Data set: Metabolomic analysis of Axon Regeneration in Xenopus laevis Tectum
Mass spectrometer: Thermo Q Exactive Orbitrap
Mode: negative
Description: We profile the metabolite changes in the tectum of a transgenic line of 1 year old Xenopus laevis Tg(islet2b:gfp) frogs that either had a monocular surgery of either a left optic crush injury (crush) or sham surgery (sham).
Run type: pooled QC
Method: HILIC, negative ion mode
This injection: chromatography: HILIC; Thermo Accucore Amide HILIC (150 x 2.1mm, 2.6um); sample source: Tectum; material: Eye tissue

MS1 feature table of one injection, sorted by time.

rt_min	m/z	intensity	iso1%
6.54	99.925	6.3e5	-
6.54	144.923	4.9e5	-
6.54	115.920	4.7e5	-
6.54	80.974	3.3e5	-
6.54	194.905	7.9e4	-
6.55	189.931	1.1e6	3
6.55	158.846	9.7e5	-
6.55	138.859	8.8e5	-
6.55	186.103	7.0e5	-
6.55	170.870	4.9e5	-
6.55	161.842	4.9e5	-
6.55	166.833	4.8e5	-
6.55	145.941	4.8e5	-
6.55	249.942	4.4e5	-
6.55	286.081	3.9e5	12
6.55	172.867	3.3e5	-
6.55	174.955	3.3e5	-
6.55	135.075	3.2e5	-
6.55	194.103	3.1e5	-
6.55	204.944	2.8e5	8
6.55	231.932	2.7e5	-
6.55	180.899	2.4e5	-
6.55	235.084	1.9e5	-
6.55	172.084	1.7e5	-
6.55	178.815	1.5e5	-
6.55	87.008	1.5e5	-
6.55	245.947	1.5e5	-
6.55	126.880	1.5e5	-
6.55	176.817	1.3e5	-
6.55	82.971	1.3e5	-
6.55	169.873	1.3e5	-
6.55	188.933	1.2e5	-
6.55	179.902	1.1e5	-
6.55	128.877	1.0e5	-
6.55	171.870	9.0e4	-
6.55	118.930	9.0e4	-
6.55	257.919	8.5e4	-
6.55	159.869	8.4e4	-
6.55	207.931	7.4e4	-
6.55	182.896	7.1e4	-
6.55	98.024	6.8e4	-
6.55	96.959	6.4e4	-
6.55	71.013	5.6e4	-
6.55	103.919	5.3e4	-
6.55	224.803	5.1e4	-
6.57	102.956	4.4e5	-
6.57	129.055	1.6e5	-
6.57	103.014	9.4e4	-
6.57	151.025	7.8e4	-
6.59	134.046	1.1e5	-
6.61	215.033	1.1e6	-
6.61	82.953	9.4e5	-
6.61	225.061	4.4e5	-
6.61	217.030	3.5e5	-
6.61	172.083	2.2e5	-
6.61	130.061	1.5e5	-
6.61	123.901	1.3e5	-
6.61	157.870	1.2e5	-
6.61	156.056	9.4e4	-
6.62	180.972	2.2e5	-
6.64	106.040	4.4e5	-
6.64	174.955	2.6e5	-
6.64	145.061	2.0e5	-
6.64	144.923	1.6e5	-
6.64	91.011	6.4e4	-
6.66	140.985	4.3e5	-
6.66	191.019	6.9e4	-
6.68	210.061	6.2e5	-
6.68	186.103	6.2e5	-
6.68	155.873	6.1e5	-
6.68	225.061	3.7e5	-
6.68	135.970	2.6e5	-
6.68	157.872	2.5e5	-
6.68	194.967	2.4e5	-
6.68	269.088	2.2e5	11
6.68	113.988	2.1e5	-
6.68	172.091	1.8e5	7
6.68	174.094	1.7e5	-
6.68	174.001	1.7e5	-
6.68	275.108	1.3e5	-
6.68	298.151	1.3e5	8
6.68	134.046	1.2e5	-
6.68	236.096	7.8e4	-
6.69	172.084	1.9e5	-
6.69	140.912	1.4e5	-
6.71	84.950	3.0e5	-
6.75	144.923	9.6e5	-
6.75	116.927	8.6e5	-
6.75	115.920	8.5e5	-
6.75	174.955	2.8e5	-
6.75	117.928	1.2e5	-
6.75	194.905	1.1e5	-
6.75	187.941	5.6e4	-
6.76	214.135	6.8e5	-
6.76	190.894	1.3e5	-
6.76	214.048	9.9e4	-
6.76	91.011	6.4e4	-
6.78	138.859	4.4e5	-
6.78	134.046	1.0e5	-
6.80	145.061	4.0e5	7
